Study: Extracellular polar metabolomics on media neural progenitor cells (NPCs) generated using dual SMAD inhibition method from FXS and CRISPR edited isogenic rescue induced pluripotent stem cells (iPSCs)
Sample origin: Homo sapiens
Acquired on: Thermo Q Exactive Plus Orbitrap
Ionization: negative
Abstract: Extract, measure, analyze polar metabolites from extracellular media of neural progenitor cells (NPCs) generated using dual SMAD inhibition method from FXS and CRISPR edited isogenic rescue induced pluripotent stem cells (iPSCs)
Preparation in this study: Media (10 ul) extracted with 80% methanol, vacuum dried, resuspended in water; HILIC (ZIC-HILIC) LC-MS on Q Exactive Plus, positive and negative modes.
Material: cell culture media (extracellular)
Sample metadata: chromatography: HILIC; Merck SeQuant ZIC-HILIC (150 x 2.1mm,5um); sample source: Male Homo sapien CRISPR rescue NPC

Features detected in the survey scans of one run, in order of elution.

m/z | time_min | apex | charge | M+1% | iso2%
237.040 | 5.52 | 3.0e5 | - | - | -
76.003 | 5.52 | 2.5e5 | - | - | -
80.964 | 5.54 | 6.8e5 | - | - | -
172.062 | 5.54 | 6.3e5 | - | - | -
144.056 | 5.54 | 4.6e5 | - | - | -
97.181 | 5.57 | 4.2e5 | - | - | -
183.067 | 5.57 | 3.2e5 | - | - | -
136.005 | 5.57 | 1.9e5 | - | - | -
93.970 | 5.59 | 5.0e5 | - | - | -
951.389 | 5.59 | 4.5e5 | - | - | -
240.084 | 5.59 | 4.2e5 | - | - | -
473.175 | 5.59 | 5.7e5 | - | - | -
498.175 | 5.59 | 5.1e5 | - | - | -
253.087 | 5.61 | 7.1e5 | - | - | -
134.048 | 5.61 | 3.5e5 | - | - | -
118.798 | 5.64 | 3.3e5 | - | - | -
479.192 | 5.64 | 4.6e5 | - | - | -
93.033 | 5.68 | 7.2e5 | - | - | -
79.953 | 5.68 | 6.6e5 | - | - | -
115.075 | 5.68 | 3.0e5 | - | - | -
475.219 | 5.69 | 4.6e5 | - | - | -
237.037 | 5.69 | 2.1e5 | - | - | -
237.142 | 5.71 | 2.0e5 | - | - | -
237.147 | 5.71 | 2.0e5 | - | - | -
164.071 | 5.73 | 3.5e5 | - | - | -
97.180 | 5.73 | 1.4e5 | - | - | -
134.035 | 5.75 | 6.8e5 | - | - | -
117.018 | 5.75 | 5.9e5 | - | - | -
148.051 | 5.75 | 4.8e5 | - | - | -
448.180 | 5.75 | 4.8e5 | - | - | -
299.092 | 5.75 | 1.7e5 | - | - | -
235.326 | 5.75 | 1.3e5 | - | - | -
227.201 | 5.76 | 1.6e5 | - | - | -
133.013 | 5.78 | 7.0e5 | - | - | -
237.128 | 5.78 | 5.5e5 | - | - | -
94.981 | 5.78 | 3.2e5 | - | - | -
150.038 | 5.78 | 1.9e5 | - | - | -
337.017 | 5.80 | 7.6e4 | - | - | -
281.249 | 5.81 | 2.3e5 | - | - | -
516.223 | 5.82 | 5.0e5 | - | - | -
116.049 | 5.82 | 9.8e4 | - | - | -
152.034 | 5.82 | 6.4e4 | - | - | -
548.196 | 5.83 | 2.9e5 | 1 | 19 | -
108.977 | 5.85 | 1.5e5 | - | - | -
154.086 | 5.85 | 7.3e4 | - | - | -
139.039 | 5.85 | 7.2e4 | - | - | -
517.226 | 5.85 | 1.3e5 | - | - | -
515.143 | 5.85 | 6.7e4 | - | - | -
454.188 | 5.85 | 6.5e4 | - | - | -
449.183 | 5.85 | 6.1e4 | - | - | -
372.146 | 5.87 | 1.0e5 | - | - | -
134.017 | 5.87 | 9.6e4 | - | - | -
434.110 | 5.88 | 2.8e5 | 1 | 17 | -
228.089 | 5.88 | 2.0e5 | - | - | -
230.104 | 5.88 | 1.7e5 | - | - | -
224.094 | 5.88 | 1.3e5 | - | - | -
229.084 | 5.88 | 1.3e5 | - | - | -
253.086 | 5.88 | 1.2e5 | - | - | -
431.172 | 5.88 | 9.8e4 | - | - | -
401.161 | 5.88 | 7.5e4 | - | - | -
430.187 | 5.88 | 6.0e4 | - | - | -
222.078 | 5.88 | 5.8e4 | - | - | -
94.991 | 5.90 | 1.4e5 | - | - | -
238.107 | 5.90 | 1.1e5 | - | - | -
513.147 | 5.90 | 3.6e5 | 1 | 20 | -
530.291 | 5.90 | 5.5e4 | - | - | -
120.065 | 5.92 | 4.3e5 | - | - | -
144.029 | 5.92 | 3.0e5 | - | - | -
176.001 | 5.92 | 3.0e5 | - | - | -
126.019 | 5.92 | 2.6e5 | - | - | -
108.977 | 5.92 | 2.0e5 | - | - | -
77.005 | 5.92 | 1.4e5 | - | - | -
107.049 | 5.92 | 6.5e4 | - | - | -
282.252 | 5.92 | 6.1e4 | - | - | -
419.043 | 5.92 | 1.2e5 | - | - | -
549.014 | 5.92 | 1.0e5 | - | - | -
196.010 | 5.94 | 5.2e5 | - | - | -
74.006 | 5.94 | 3.0e5 | - | - | -
315.069 | 5.94 | 1.4e5 | - | - | -
352.064 | 5.94 | 1.2e5 | - | - | -
158.060 | 5.94 | 1.1e5 | - | - | -
94.950 | 5.94 | 6.7e4 | - | - | -
383.056 | 5.94 | 6.2e4 | - | - | -
580.211 | 5.95 | 1.3e5 | - | - | -
417.155 | 5.95 | 7.4e4 | - | - | -
146.045 | 5.97 | 2.5e5 | - | - | -
94.991 | 5.97 | 1.1e5 | - | - | -
99.044 | 5.97 | 1.0e5 | - | - | -
78.958 | 5.97 | 6.2e4 | - | - | -
93.045 | 5.99 | 1.4e5 | - | - | -
278.124 | 5.99 | 1.3e5 | - | - | -
302.001 | 5.99 | 1.2e5 | - | - | -
109.028 | 5.99 | 1.0e5 | - | - | -
471.023 | 5.99 | 8.7e4 | - | - | -
322.009 | 5.99 | 8.5e4 | - | - | -
237.064 | 5.99 | 7.6e4 | - | - | -
369.976 | 5.99 | 1.5e5 | - | - | -
414.054 | 5.99 | 7.0e4 | - | - | -
133.051 | 6.01 | 4.3e5 | - | - | -
456.092 | 6.01 | 6.3e4 | - | - | -
136.998 | 6.01 | 6.3e4 | - | - | -
115.050 | 6.01 | 6.0e4 | - | - | -
567.012 | 6.02 | 4.3e5 | - | - | -
569.009 | 6.02 | 8.1e4 | - | - | -
504.189 | 6.04 | 1.2e5 | - | - | -
92.974 | 6.04 | 1.1e5 | - | - | -
186.113 | 6.04 | 8.6e4 | - | - | -
248.973 | 6.04 | 6.5e5 | - | - | -
579.208 | 6.04 | 6.2e5 | - | - | -
322.069 | 6.04 | 9.5e4 | - | - | -
456.203 | 6.04 | 5.9e4 | - | - | -
113.023 | 6.06 | 6.5e5 | - | - | -
137.035 | 6.06 | 5.2e5 | - | - | -
124.970 | 6.06 | 2.1e5 | - | - | -
185.046 | 6.06 | 1.2e5 | - | - | -
110.043 | 6.06 | 1.1e5 | - | - | -
158.081 | 6.06 | 9.8e4 | - | - | -
181.071 | 6.06 | 7.8e4 | - | - | -
171.077 | 6.06 | 7.1e4 | - | - | -
199.098 | 6.06 | 7.0e4 | - | - | -
149.071 | 6.06 | 6.7e4 | - | - | -
139.039 | 6.06 | 6.5e4 | - | - | -
447.954 | 6.06 | 5.5e4 | - | - | -
568.012 | 6.07 | 1.5e5 | - | - | -
644.989 | 6.07 | 7.7e4 | - | - | -
549.000 | 6.07 | 7.2e4 | 1 | 25 | -
100.984 | 6.09 | 1.2e5 | - | - | -
165.066 | 6.09 | 8.4e4 | - | - | -
178.072 | 6.09 | 8.3e4 | - | - | -
168.049 | 6.09 | 7.4e4 | - | - | -
492.032 | 6.09 | 6.6e4 | - | - | -
120.995 | 6.11 | 2.2e5 | - | - | -
237.103 | 6.11 | 1.6e5 | - | - | -
174.022 | 6.11 | 1.2e5 | - | - | -
136.039 | 6.11 | 7.8e4 | - | - | -
108.995 | 6.11 | 6.3e4 | - | - | -
415.028 | 6.11 | 5.6e4 | 1 | 22 | -
99.007 | 6.13 | 3.7e5 | - | - | -
79.956 | 6.13 | 2.8e5 | - | - | -
161.008 | 6.13 | 2.5e5 | - | - | -
180.033 | 6.13 | 2.0e5 | - | - | -
200.057 | 6.13 | 1.6e5 | - | - | -
74.992 | 6.13 | 8.3e4 | - | - | -
170.081 | 6.13 | 7.5e4 | - | - | -
165.018 | 6.13 | 6.9e4 | - | - | -
181.051 | 6.13 | 6.8e4 | - | - | -
94.040 | 6.13 | 6.5e4 | - | - | -
226.084 | 6.13 | 5.8e4 | - | - | -
148.990 | 6.16 | 1.1e5 | - | - | -
299.066 | 6.16 | 9.2e4 | - | - | -
79.029 | 6.16 | 7.0e4 | - | - | -
121.059 | 6.16 | 6.5e4 | - | - | -
149.986 | 6.16 | 5.7e4 | - | - | -
110.043 | 6.18 | 1.2e5 | - | - | -
116.034 | 6.18 | 1.2e5 | - | - | -
481.161 | 6.18 | 8.6e4 | - | - | -
194.012 | 6.18 | 8.0e4 | - | - | -
111.044 | 6.18 | 7.6e4 | - | - | -
94.970 | 6.18 | 7.6e4 | - | - | -
172.949 | 6.18 | 7.1e4 | - | - | -
132.867 | 6.18 | 5.7e4 | - | - | -
194.905 | 6.20 | 4.7e5 | - | - | -
105.018 | 6.20 | 1.2e5 | - | - | -
154.086 | 6.20 | 8.3e4 | - | - | -
217.071 | 6.23 | 3.6e5 | - | - | -
110.975 | 6.23 | 2.2e5 | - | - | -
239.140 | 6.23 | 2.1e5 | - | - | -
150.041 | 6.23 | 1.2e5 | - | - | -
127.075 | 6.23 | 9.5e4 | - | - | -
153.066 | 6.23 | 6.4e4 | - | - | -
485.134 | 6.23 | 6.4e4 | - | - | -
109.003 | 6.25 | 3.4e5 | - | - | -
114.018 | 6.25 | 2.7e5 | - | - | -
166.061 | 6.25 | 2.1e5 | - | - | -
115.014 | 6.25 | 1.4e5 | - | - | -
215.067 | 6.25 | 1.3e5 | - | - | -
153.030 | 6.25 | 1.1e5 | - | - | -
108.019 | 6.28 | 6.8e5 | - | - | -
147.067 | 6.28 | 6.7e5 | - | - | -
82.040 | 6.28 | 6.3e5 | - | - | -
93.008 | 6.28 | 5.9e5 | - | - | -
189.077 | 6.28 | 5.5e5 | - | - | -
116.927 | 6.28 | 4.3e5 | - | - | -
99.019 | 6.28 | 4.2e5 | - | - | -
146.071 | 6.28 | 3.8e5 | - | - | -
119.024 | 6.28 | 3.5e5 | - | - | -
160.051 | 6.28 | 3.5e5 | - | - | -
210.078 | 6.28 | 3.4e5 | - | - | -
216.088 | 6.28 | 3.2e5 | - | - | -
184.062 | 6.28 | 3.2e5 | - | - | -
214.073 | 6.28 | 3.1e5 | - | - | -
158.046 | 6.28 | 3.1e5 | - | - | -
135.030 | 6.28 | 3.0e5 | - | - | -
225.089 | 6.28 | 3.0e5 | 1 | 6 | 21
116.024 | 6.28 | 3.0e5 | - | - | -
185.082 | 6.28 | 2.8e5 | - | - | -
183.067 | 6.28 | 2.7e5 | - | - | -
164.046 | 6.28 | 2.6e5 | - | - | -
201.077 | 6.28 | 2.5e5 | - | - | -
97.039 | 6.28 | 2.5e5 | - | - | -
196.062 | 6.28 | 2.5e5 | - | - | -
135.066 | 6.28 | 2.5e5 | - | - | -
108.055 | 6.28 | 2.4e5 | - | - | -
162.078 | 6.28 | 2.4e5 | - | - | -
200.093 | 6.28 | 2.3e5 | - | - | -
152.045 | 6.28 | 2.2e5 | - | - | -
174.066 | 6.28 | 2.2e5 | - | - | -
161.082 | 6.28 | 2.2e5 | - | - | -
203.093 | 6.28 | 2.1e5 | - | - | -
119.060 | 6.28 | 2.1e5 | - | - | -
228.089 | 6.28 | 2.1e5 | 1 | 9 | -
188.057 | 6.28 | 2.1e5 | - | - | -
164.082 | 6.28 | 2.0e5 | - | - | -
156.056 | 6.28 | 2.0e5 | - | - | -
212.094 | 6.28 | 2.0e5 | - | - | -
113.034 | 6.28 | 1.9e5 | - | - | -
89.013 | 6.28 | 1.9e5 | - | - | -
191.057 | 6.28 | 1.9e5 | - | - | -
120.019 | 6.28 | 1.9e5 | - | - | -
178.061 | 6.28 | 1.9e5 | - | - | -
158.071 | 6.28 | 1.8e5 | - | - | -
155.035 | 6.28 | 1.7e5 | - | - | -
148.062 | 6.28 | 1.7e5 | - | - | -
211.073 | 6.28 | 1.7e5 | - | - | -
243.100 | 6.28 | 1.6e5 | - | - | -
204.089 | 6.28 | 1.6e5 | - | - | -
170.046 | 6.28 | 1.6e5 | - | - | -
199.062 | 6.28 | 1.5e5 | - | - | -
199.073 | 6.28 | 1.5e5 | - | - | -
169.051 | 6.28 | 1.5e5 | - | - | -
142.040 | 6.28 | 1.4e5 | - | - | -
148.014 | 6.28 | 1.4e5 | - | - | -
182.046 | 6.28 | 1.3e5 | - | - | -
224.094 | 6.28 | 1.3e5 | - | - | -
140.045 | 6.28 | 1.3e5 | - | - | -
176.046 | 6.28 | 1.3e5 | - | - | -
201.089 | 6.28 | 1.2e5 | - | - | -
176.082 | 6.28 | 1.2e5 | - | - | -
229.084 | 6.28 | 1.2e5 | - | - | -
177.041 | 6.28 | 1.2e5 | - | - | -
97.003 | 6.28 | 1.2e5 | - | - | -
239.105 | 6.28 | 1.2e5 | - | - | -
104.024 | 6.28 | 1.2e5 | - | - | -
188.093 | 6.28 | 1.1e5 | - | - | -
230.068 | 6.28 | 1.1e5 | - | - | -
84.019 | 6.28 | 1.0e5 | - | - | -
223.073 | 6.28 | 1.0e5 | - | - | -
165.040 | 6.28 | 1.0e5 | - | - | -
115.050 | 6.28 | 1.0e5 | - | - | -
122.071 | 6.28 | 9.7e4 | - | - | -
219.088 | 6.28 | 9.6e4 | - | - | -
185.111 | 6.28 | 9.6e4 | - | - | -
172.051 | 6.28 | 9.4e4 | - | - | -
227.104 | 6.28 | 9.2e4 | - | - | -
154.061 | 6.28 | 9.2e4 | - | - | -
252.100 | 6.28 | 9.2e4 | - | - | -
203.057 | 6.28 | 9.1e4 | - | - | -
178.072 | 6.28 | 8.9e4 | - | - | -
251.105 | 6.28 | 8.9e4 | - | - | -
126.030 | 6.28 | 8.9e4 | - | - | -
215.056 | 6.28 | 8.8e4 | - | - | -
171.040 | 6.28 | 8.7e4 | - | - | -
117.045 | 6.28 | 8.3e4 | - | - | -
197.082 | 6.28 | 8.2e4 | - | - | -
218.068 | 6.28 | 8.1e4 | - | - | -
222.078 | 6.28 | 7.9e4 | - | - | -
267.100 | 6.28 | 7.8e4 | - | - | -
162.041 | 6.28 | 7.5e4 | - | - | -
96.044 | 6.28 | 7.4e4 | - | - | -
226.109 | 6.28 | 6.3e4 | - | - | -
282.111 | 6.28 | 6.1e4 | - | - | -
283.095 | 6.28 | 5.7e4 | - | - | -
247.094 | 6.28 | 5.7e4 | - | - | -
256.084 | 6.28 | 5.5e4 | - | - | -
234.099 | 6.28 | 5.4e4 | - | - | -
243.062 | 6.28 | 1.6e5 | 1 | 7 | -
195.905 | 6.30 | 1.0e5 | - | - | -
272.883 | 6.30 | 7.8e4 | - | - | -
181.071 | 6.30 | 7.6e4 | - | - | -
235.953 | 6.32 | 8.2e4 | - | - | -
239.070 | 6.32 | 7.9e4 | - | - | -
138.055 | 6.32 | 7.3e4 | - | - | -
191.019 | 6.35 | 6.7e5 | - | - | -
115.002 | 6.35 | 3.9e5 | - | - | -
162.030 | 6.35 | 1.2e5 | - | - | -
151.025 | 6.35 | 1.1e5 | - | - | -
218.104 | 6.35 | 1.0e5 | - | - | -
237.104 | 6.35 | 7.8e4 | - | - | -
170.081 | 6.35 | 7.6e4 | - | - | -
114.935 | 6.35 | 6.2e4 | - | - | -
238.089 | 6.37 | 5.8e4 | - | - | -
194.939 | 6.40 | 2.9e5 | - | - | -
135.970 | 6.40 | 2.5e5 | - | - | -
171.102 | 6.40 | 1.1e5 | - | - | -
174.022 | 6.40 | 9.2e4 | - | - | -
334.001 | 6.40 | 5.5e4 | - | - | -
133.051 | 6.42 | 4.9e5 | - | - | -
79.956 | 6.42 | 2.8e5 | - | - | -
139.006 | 6.42 | 2.2e5 | - | - | -
116.066 | 6.42 | 2.0e5 | - | - | -
116.074 | 6.42 | 1.9e5 | - | - | -
167.057 | 6.42 | 1.3e5 | - | - | -
173.056 | 6.42 | 9.6e4 | - | - | -
116.076 | 6.42 | 8.8e4 | - | - | -
137.046 | 6.42 | 8.3e4 | - | - | -
98.035 | 6.42 | 6.8e4 | - | - | -
116.110 | 6.42 | 6.4e4 | - | - | -
94.003 | 6.44 | 1.6e5 | - | - | -
364.889 | 6.44 | 7.2e4 | - | - | -
115.014 | 6.44 | 6.0e4 | - | - | -
290.037 | 6.45 | 7.0e5 | - | - | -
144.066 | 6.47 | 1.3e5 | - | - | -
127.039 | 6.47 | 1.0e5 | - | - | -
312.019 | 6.47 | 7.3e4 | - | - | -
298.156 | 6.47 | 6.1e4 | - | - | -
187.097 | 6.49 | 2.6e5 | - | - | -
255.133 | 6.49 | 2.1e5 | 1 | 8 | -
94.992 | 6.49 | 1.4e5 | - | - | -
326.188 | 6.49 | 1.3e5 | - | - | -
313.931 | 6.49 | 1.3e5 | - | - | -
117.068 | 6.49 | 1.1e5 | - | - | -
134.972 | 6.49 | 1.1e5 | - | - | -
139.039 | 6.49 | 9.2e4 | - | - | -
157.086 | 6.49 | 8.6e4 | - | - | -
103.002 | 6.49 | 8.5e4 | - | - | -
74.992 | 6.49 | 8.5e4 | - | - | -
154.086 | 6.49 | 8.2e4 | - | - | -
156.951 | 6.49 | 7.4e4 | - | - | -
178.072 | 6.49 | 7.4e4 | - | - | -
206.046 | 6.49 | 6.9e4 | - | - | -
175.953 | 6.49 | 5.9e4 | - | - | -
93.033 | 6.51 | 6.0e5 | - | - | -
297.153 | 6.51 | 2.9e5 | - | - | -
339.200 | 6.51 | 2.5e5 | - | - | -
123.978 | 6.51 | 1.1e5 | - | - | -
176.046 | 6.51 | 1.1e5 | - | - | -
154.050 | 6.51 | 7.6e4 | - | - | -
116.082 | 6.51 | 7.1e4 | - | - | -
115.050 | 6.51 | 7.0e4 | - | - | -
292.034 | 6.51 | 6.4e4 | - | - | -
241.072 | 6.51 | 5.6e4 | - | - | -
243.087 | 6.51 | 5.6e4 | - | - | -
111.044 | 6.51 | 5.4e4 | - | - | -
101.023 | 6.54 | 6.6e5 | - | - | -
168.049 | 6.54 | 7.5e4 | - | - | -
291.037 | 6.54 | 7.3e4 | - | - | -
113.023 | 6.56 | 6.6e5 | - | - | -
174.066 | 6.56 | 1.9e5 | - | - | -
188.057 | 6.56 | 1.7e5 | - | - | -
156.056 | 6.56 | 1.6e5 | - | - | -
120.019 | 6.56 | 1.5e5 | - | - | -
199.073 | 6.56 | 1.5e5 | - | - | -
191.057 | 6.56 | 1.4e5 | - | - | -
242.104 | 6.56 | 1.3e5 | - | - | -
185.046 | 6.56 | 1.0e5 | - | - | -
162.030 | 6.56 | 9.4e4 | - | - | -
147.055 | 6.56 | 9.0e4 | - | - | -
195.905 | 6.56 | 8.1e4 | - | - | -
100.003 | 6.56 | 6.4e4 | - | - | -
253.117 | 6.56 | 6.3e4 | - | - | -
94.976 | 6.59 | 1.8e5 | - | - | -
211.073 | 6.59 | 1.5e5 | - | - | -
204.088 | 6.59 | 1.4e5 | - | - | -
158.035 | 6.59 | 1.1e5 | - | - | -
94.991 | 6.59 | 1.0e5 | - | - | -
151.061 | 6.59 | 8.6e4 | - | - | -
215.093 | 6.59 | 8.5e4 | - | - | -
182.046 | 6.59 | 7.6e4 | - | - | -
95.060 | 6.59 | 7.4e4 | - | - | -
220.083 | 6.59 | 5.5e4 | - | - | -
152.001 | 6.61 | 7.0e5 | - | - | -
140.985 | 6.61 | 6.9e5 | - | - | -
80.964 | 6.61 | 6.9e5 | - | - | -
133.991 | 6.61 | 1.1e5 | - | - | -
172.949 | 6.61 | 9.6e4 | - | - | -
138.019 | 6.61 | 9.4e4 | - | - | -
213.077 | 6.61 | 7.6e4 | - | - | -
165.066 | 6.61 | 6.4e4 | - | - | -
78.958 | 6.61 | 6.2e4 | - | - | -
149.993 | 6.61 | 6.0e4 | - | - | -
294.111 | 6.61 | 5.8e4 | - | - | -
340.203 | 6.61 | 6.6e4 | - | - | -
311.169 | 6.63 | 6.6e5 | 1 | 21 | -
358.064 | 6.63 | 1.9e5 | - | - | -
135.011 | 6.63 | 1.6e5 | - | - | -
220.101 | 6.63 | 6.8e4 | - | - | -
281.108 | 6.63 | 6.4e4 | - | - | -
251.101 | 6.63 | 6.3e4 | - | - | -
154.959 | 6.63 | 5.6e4 | - | - | -
79.956 | 6.66 | 2.5e5 | - | - | -
153.066 | 6.66 | 7.4e4 | - | - | -
115.051 | 6.66 | 6.9e4 | - | - | -
133.051 | 6.68 | 4.8e5 | - | - | -
114.051 | 6.68 | 1.1e5 | - | - | -
114.058 | 6.68 | 9.6e4 | - | - | -
172.969 | 6.68 | 7.7e4 | - | - | -
132.029 | 6.68 | 7.5e4 | - | - | -
290.018 | 6.68 | 5.5e4 | - | - | -
131.035 | 6.70 | 6.0e5 | - | - | -
288.021 | 6.70 | 4.3e5 | - | - | -
